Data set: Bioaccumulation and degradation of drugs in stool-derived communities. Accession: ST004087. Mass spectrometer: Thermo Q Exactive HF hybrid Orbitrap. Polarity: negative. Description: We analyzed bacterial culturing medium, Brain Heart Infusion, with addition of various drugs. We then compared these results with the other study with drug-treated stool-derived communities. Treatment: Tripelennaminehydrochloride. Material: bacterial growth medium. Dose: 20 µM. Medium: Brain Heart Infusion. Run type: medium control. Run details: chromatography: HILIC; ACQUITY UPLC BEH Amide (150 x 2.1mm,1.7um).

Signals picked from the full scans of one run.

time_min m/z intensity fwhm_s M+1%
2.44 255.099 1.5e5 2 -
2.44 245.114 1.4e5 3 -
2.44 421.147 1.3e5 2 -
2.44 219.034 1.3e5 3 -
2.45 259.049 1.1e6 2 -
2.45 287.125 1.1e6 2 11
2.45 242.052 9.7e5 3 -
2.45 61.987 7.9e5 3 -
2.45 277.119 7.8e5 3 15
2.45 302.136 6.6e5 2 -
2.45 191.019 5.2e5 3 -
2.45 78.985 5.2e5 2 -
2.45 304.134 4.4e5 2 -
2.45 176.002 4.2e5 3 -
2.45 335.073 4.2e5 2 -
2.45 219.077 3.7e5 2 -
2.45 156.093 3.5e5 2 -
2.45 294.052 3.5e5 5 -
2.45 147.029 3.3e5 4 -
2.45 243.062 3.1e5 2 -
2.45 158.045 3.0e5 3 -
2.45 257.114 3.0e5 3 -
2.45 362.176 2.9e5 2 -
2.45 409.246 2.6e5 3 -
2.45 442.267 2.5e5 2 -
2.45 429.199 2.5e5 3 -
2.45 617.277 2.3e5 3 -
2.45 345.130 2.2e5 2 -
2.45 218.067 2.1e5 3 -
2.45 367.136 2.0e5 2 -
2.45 387.060 1.9e5 3 -
2.45 301.177 1.8e5 3 -
2.45 287.968 1.8e5 2 -
2.45 793.411 1.8e5 1 -
2.45 267.010 1.8e5 3 -
2.45 246.062 1.7e5 3 -
2.45 334.977 1.7e5 2 -
2.45 356.066 1.7e5 3 -
2.45 392.183 1.6e5 2 -
2.45 338.111 1.6e5 3 -
2.45 179.101 1.4e5 7 -
2.46 187.072 1.2e6 2 -
2.46 231.098 1.1e6 2 10
2.46 187.941 8.9e5 3 -
2.46 445.183 7.4e5 2 -
2.46 366.180 6.7e5 3 25
2.46 756.395 5.8e5 3 45
2.46 510.267 5.5e5 3 21
2.46 232.931 4.0e5 3 -
2.46 363.178 2.7e5 3 -
2.46 229.937 2.4e5 3 -
2.46 227.078 2.0e5 2 -
2.46 175.024 1.9e5 3 -
2.46 272.024 1.8e5 2 -
2.46 316.115 1.7e5 3 -
2.46 217.083 1.6e5 2 -
2.46 142.050 1.2e6 2 7
2.46 322.114 7.2e5 2 -
2.46 119.059 6.3e5 5 -
2.46 272.162 4.5e5 3 -
2.46 459.198 1.8e5 3 -
2.46 249.019 1.5e5 3 -
2.47 279.135 6.0e5 3 16
2.47 376.188 3.7e5 4 -
2.47 144.077 2.8e5 2 -
2.47 117.928 2.5e5 3 -
2.47 501.200 2.3e5 2 -
2.47 470.262 1.9e5 3 -
2.47 323.102 1.9e5 2 -
2.47 314.136 1.8e5 4 -
2.48 365.120 1.0e6 1 -
2.48 305.081 9.2e5 1 -
2.48 409.147 8.3e5 2 -
2.48 177.040 4.2e5 3 -
2.48 245.096 4.1e5 3 -
2.48 284.162 3.4e5 3 -
2.48 88.039 3.3e5 2 -
2.48 201.957 3.2e5 3 -
2.48 174.077 3.0e5 3 -
2.48 236.093 2.6e5 2 -
2.48 333.131 2.6e5 3 -
2.48 131.045 2.0e5 1 -
2.48 248.060 1.9e5 1 -
2.48 224.067 1.8e5 4 -
2.48 114.933 1.4e5 2 -
2.48 393.188 1.5e6 2 15
2.48 221.093 1.4e6 3 12
2.48 297.070 5.3e5 2 -
2.48 396.033 4.5e5 1 -
2.48 119.057 4.0e5 2 -
2.48 260.104 2.3e5 3 -
2.48 444.247 2.2e5 2 -
2.48 85.029 1.6e5 5 -
2.48 657.326 1.5e5 3 -
2.49 71.013 1.4e6 5 -
2.49 143.034 1.2e6 2 -
2.49 129.936 6.7e5 2 -
2.49 269.112 6.2e5 5 -
2.49 187.022 5.0e5 2 -
2.49 99.925 4.1e5 3 -
2.49 252.099 3.2e5 2 -
2.49 179.098 3.0e5 2 -
2.49 266.088 2.5e5 2 -
2.49 174.926 2.0e5 2 -
2.49 181.060 1.7e5 5 -
2.49 261.979 1.4e5 3 -
2.50 792.861 1.0e6 3 -
2.50 690.880 6.3e5 3 13
2.50 860.849 5.1e5 3 -
2.50 826.855 4.3e5 3 -
2.50 759.369 1.9e5 2 -
2.50 691.381 1.6e5 3 50
2.50 793.363 1.3e5 2 -
2.51 267.060 8.0e5 2 -
2.51 289.081 2.9e5 2 -
2.51 326.125 2.4e5 5 -
2.51 523.252 2.1e5 3 -
2.51 289.042 1.6e5 2 -
2.51 281.112 1.6e5 4 -
2.51 403.035 1.5e5 2 -
2.51 212.115 1.4e5 3 -
2.51 725.376 1.3e5 3 -
2.52 248.054 1.5e6 2 10
2.52 316.041 8.4e5 2 17
2.52 335.047 4.0e5 2 -
2.52 384.029 3.9e5 2 -
2.52 452.017 2.5e5 2 -
2.52 894.843 2.5e5 2 -
2.52 337.099 2.2e5 4 -
2.52 112.648 1.5e5 4 -
2.52 62.240 1.3e5 3 -
2.52 758.868 5.1e5 3 -
2.52 521.914 3.2e5 3 44
2.52 102.956 2.2e5 4 -
2.52 84.990 1.4e5 4 -
2.53 184.059 4.3e5 3 -
2.53 228.049 2.0e5 2 -
2.53 215.997 1.9e5 3 -
2.54 160.061 1.1e6 4 8
2.54 323.084 6.6e5 2 -
2.54 299.123 5.6e5 3 -
2.54 145.923 4.7e5 6 -
2.54 391.071 3.2e5 2 -
2.54 495.189 2.2e5 2 -
2.54 367.110 2.0e5 2 -
2.54 353.094 1.5e5 2 -
2.55 132.923 1.1e6 6 -
2.55 116.920 9.1e5 3 -
2.55 285.107 4.3e5 4 -
2.55 475.181 4.0e5 3 -
2.55 671.936 3.6e5 2 -
2.55 98.938 3.4e5 4 -
2.55 739.923 1.9e5 2 -
2.55 102.931 1.9e5 3 -
2.55 543.169 1.7e5 3 -
2.55 331.998 1.5e6 3 9
2.55 399.985 1.0e6 2 -
2.55 173.926 6.9e5 3 -
2.55 473.208 6.9e5 3 20
2.55 101.933 6.8e5 7 -
2.55 467.973 6.3e5 2 -
2.55 535.961 5.2e5 2 -
2.55 99.925 4.5e5 5 -
2.55 223.083 3.9e5 4 -
2.55 272.162 3.7e5 3 -
2.55 113.925 3.4e5 5 -
2.55 603.948 3.2e5 3 -
2.55 129.935 2.4e5 7 -
2.55 117.918 2.2e5 5 -
2.55 360.128 2.1e5 3 -
2.55 156.077 1.7e5 3 -
2.56 227.077 1.2e6 2 -
2.56 201.981 5.2e5 2 -
2.56 179.011 4.6e5 2 -
2.56 358.199 3.9e5 3 -
2.56 224.999 3.0e5 2 -
2.56 551.010 3.0e5 2 -
2.56 314.172 2.2e5 3 -
2.56 209.066 1.9e5 2 -
2.56 372.214 1.6e5 2 -
2.57 116.928 1.2e6 3 -
2.57 381.188 9.1e5 2 -
2.57 415.035 5.5e5 2 -
2.57 316.188 4.9e5 3 -
2.57 338.134 4.3e5 2 -
2.57 483.023 4.1e5 2 -
2.57 297.070 2.5e5 3 -
2.57 125.024 2.3e5 1 -
2.57 489.236 1.6e5 3 -
2.57 326.135 1.4e5 3 -
2.57 77.024 1.1e6 2 -
2.57 77.026 1.1e6 2 -
2.57 124.007 1.0e6 2 -
2.57 602.284 9.6e5 3 33
2.57 284.162 9.0e5 3 -
2.57 131.034 9.0e5 4 -
2.57 347.047 8.9e5 2 -
2.57 173.056 8.6e5 2 -
2.57 185.056 7.9e5 4 -
2.57 356.146 7.4e5 3 -
2.57 170.045 7.4e5 2 -
2.57 499.205 5.7e5 3 -
2.57 128.442 5.6e5 1 -
2.57 399.145 5.3e5 2 -
2.57 202.108 5.2e5 3 -
2.57 369.215 5.2e5 2 -
2.57 370.162 4.6e5 3 -
2.57 114.055 4.5e5 5 -
2.57 256.044 3.8e5 1 -
2.57 262.093 3.3e5 2 -
2.57 569.258 3.0e5 2 -
2.57 171.040 2.8e5 2 -
2.57 342.130 2.3e5 2 -
2.57 512.273 2.3e5 2 -
2.57 270.146 2.1e5 3 -
2.57 427.183 1.7e5 3 -
2.57 626.316 1.5e5 2 -
2.57 355.199 1.5e5 2 -
2.58 346.162 1.5e6 2 -
2.58 385.209 1.4e6 2 -
2.58 188.056 1.2e6 2 -
2.58 129.032 1.2e6 2 -
2.58 249.091 1.1e6 3 -
2.58 278.981 1.1e6 1 -
2.58 144.029 9.3e5 2 -
2.58 216.051 8.9e5 2 -
2.58 132.029 8.9e5 2 -
2.58 329.109 8.1e5 1 -
2.58 217.030 7.7e5 2 -
2.58 332.183 7.2e5 3 -
2.58 371.267 5.6e5 2 -
2.58 201.051 5.0e5 2 -
2.58 204.051 4.8e5 7 -
2.58 218.067 4.6e5 2 -
2.58 117.928 4.5e5 3 -
2.58 443.179 4.4e5 4 -
2.58 242.078 4.2e5 4 -
2.58 431.168 4.2e5 2 -
2.58 126.019 3.9e5 3 -
2.58 341.183 3.0e5 7 -
2.58 393.188 3.0e5 4 -
2.58 327.131 2.6e5 4 -
2.58 94.994 1.7e5 4 -
2.58 107.034 1.3e5 4 -
2.59 175.024 1.4e6 2 -
2.59 251.104 1.3e6 2 -
2.59 328.115 1.3e6 2 -
2.59 293.114 1.1e6 2 -
2.59 344.183 1.1e6 3 -
2.59 354.131 1.1e6 2 -
2.59 115.003 9.8e5 2 -
2.59 279.099 6.9e5 2 -
2.59 280.989 6.2e5 2 -
2.59 205.035 6.1e5 2 -
2.59 416.131 3.8e5 2 -
2.59 415.220 3.2e5 4 -
2.59 352.150 2.7e5 4 -
2.59 357.214 2.6e5 2 -
2.59 95.013 1.9e5 4 -
2.59 99.008 1.5e5 6 -
2.59 186.040 1.5e6 2 -
2.59 682.379 1.4e6 2 44
2.59 440.251 1.4e6 2 17
2.59 177.040 1.3e6 7 -
2.59 301.152 1.2e6 3 -
2.59 129.018 1.2e6 3 -
2.59 112.011 9.1e5 2 -
2.59 583.310 8.7e5 2 -
2.59 259.007 6.3e5 1 -
2.59 470.189 4.7e5 2 -
2.59 111.029 3.3e5 2 -
2.59 152.986 3.1e5 2 -
2.59 217.113 2.6e5 3 -
2.60 205.065 1.0e6 2 -
2.60 666.347 1.0e6 3 41
2.60 704.310 6.2e5 2 -
2.60 275.089 4.9e5 2 -
2.60 439.220 4.7e5 2 -
2.60 264.110 4.3e5 4 -
2.60 273.942 1.8e5 3 -
2.61 353.157 6.9e5 3 -
2.61 435.200 6.0e5 2 -
2.61 228.063 4.9e5 2 -
2.61 774.332 4.9e5 2 51
2.61 132.066 3.6e5 2 -
2.61 405.029 3.3e5 2 -
2.61 343.199 2.9e5 3 -
2.61 452.252 2.8e5 2 -
2.61 180.066 1.9e5 3 -
2.61 364.151 1.7e5 2 -
2.61 188.092 1.4e6 3 -
2.61 640.332 1.2e6 2 -
2.61 447.192 1.0e6 3 22
2.61 302.172 9.5e5 2 -
2.61 576.235 8.5e5 2 23
2.61 129.102 3.6e5 3 -
2.61 445.231 2.6e5 3 -
2.61 327.118 1.9e5 3 -
2.61 371.194 1.7e5 3 -
2.61 312.120 1.5e5 2 -
2.62 261.073 5.5e5 2 -
2.62 286.105 5.2e5 2 -
2.62 159.040 4.4e5 2 -
2.62 407.167 3.4e5 2 -
2.62 233.078 2.7e5 2 -
2.62 473.153 2.7e5 2 -
2.62 60.766 2.3e5 2 -
2.62 153.066 2.0e5 2 -
2.62 92.006 1.8e5 7 -
2.62 359.055 1.6e5 3 -
2.62 289.937 1.5e5 2 -
2.63 431.142 1.3e6 2 -
2.63 475.205 8.6e5 2 -
2.63 351.105 6.8e5 2 -
2.63 329.060 5.3e5 2 -
2.63 64.783 3.1e5 3 -
2.63 373.123 2.7e5 2 -
2.63 64.782 2.7e5 3 -
2.63 399.273 2.6e5 3 -
2.63 406.183 2.4e5 4 -
2.63 327.168 1.8e5 3 -
2.63 395.167 1.7e5 2 -
2.63 171.077 1.5e5 2 -
2.63 574.255 1.4e5 2 -
2.63 854.428 6.0e5 2 30
2.63 433.194 4.9e5 2 -
2.63 576.272 4.2e5 2 -
2.63 250.094 3.1e5 5 -
2.63 277.123 3.0e5 3 -
2.63 474.221 2.0e5 3 -
2.63 365.157 2.0e5 3 -
2.64 395.131 7.7e5 3 -
2.64 275.071 6.5e5 2 -
2.64 331.113 5.8e5 3 -
2.64 435.246 5.0e5 2 -
2.64 242.126 4.0e5 2 -
2.64 364.199 2.2e5 2 -
2.64 289.160 1.9e5 3 -
2.64 366.215 1.4e5 2 -
2.65 355.199 6.1e5 3 -
2.65 353.048 3.0e5 3 -
2.65 463.187 2.2e5 2 -
2.65 476.272 2.1e5 2 -
2.66 436.158 1.0e6 2 -
2.66 315.093 9.8e5 2 -
2.66 439.194 3.6e5 3 -
2.66 310.097 3.4e5 4 -
2.66 171.040 3.0e5 2 -
2.66 187.072 2.9e5 3 -
2.66 202.071 2.9e5 2 -
2.66 472.242 2.9e5 7 -
2.66 163.024 2.8e5 3 -
2.66 545.238 2.2e5 2 -
2.66 261.979 2.2e5 3 -
2.66 505.198 1.6e5 2 -
2.66 438.210 1.4e6 2 -
2.66 281.114 1.2e6 2 -
2.66 156.066 1.2e6 3 -
2.66 227.104 1.1e6 3 -
2.66 278.981 1.0e6 3 -
2.66 209.066 9.6e5 5 -
2.66 354.141 8.4e5 2 -
2.66 85.028 8.4e5 2 -
2.66 130.061 7.4e5 3 -
2.66 187.941 6.6e5 7 -
2.66 131.034 6.4e5 2 -
2.66 191.002 6.2e5 4 -
2.66 383.167 6.2e5 2 -
2.66 144.030 5.5e5 3 -
2.66 332.183 5.4e5 3 -
2.66 178.384 4.9e5 3 -
2.66 179.731 4.4e5 3 -
2.66 202.035 2.6e5 3 -
2.66 443.215 2.5e5 5 -
2.66 214.083 2.2e5 2 -
2.66 207.051 2.2e5 7 -
2.66 185.006 2.0e5 3 -
2.67 87.008 1.5e6 3 -
2.67 316.115 1.4e6 2 -
2.67 278.125 1.3e6 4 -
2.67 262.087 1.2e6 2 -
2.67 348.123 1.2e6 2 -
2.67 626.298 1.2e6 2 33
2.67 229.046 1.1e6 2 -
2.67 330.077 1.0e6 3 -
2.67 458.188 9.7e5 2 -
2.67 410.131 9.7e5 2 -
2.67 196.072 9.3e5 2 -
2.67 130.050 9.1e5 3 -
2.67 387.060 8.7e5 3 -
2.67 399.189 7.7e5 2 -
2.67 329.183 7.7e5 3 -
2.67 424.032 7.6e5 2 -
2.67 284.045 6.8e5 2 -
2.67 265.094 6.4e5 2 -
2.67 440.080 6.3e5 3 -
2.67 498.231 5.8e5 2 -
2.67 314.100 5.7e5 2 -
2.67 454.205 5.4e5 3 -
2.67 218.103 4.9e5 2 -
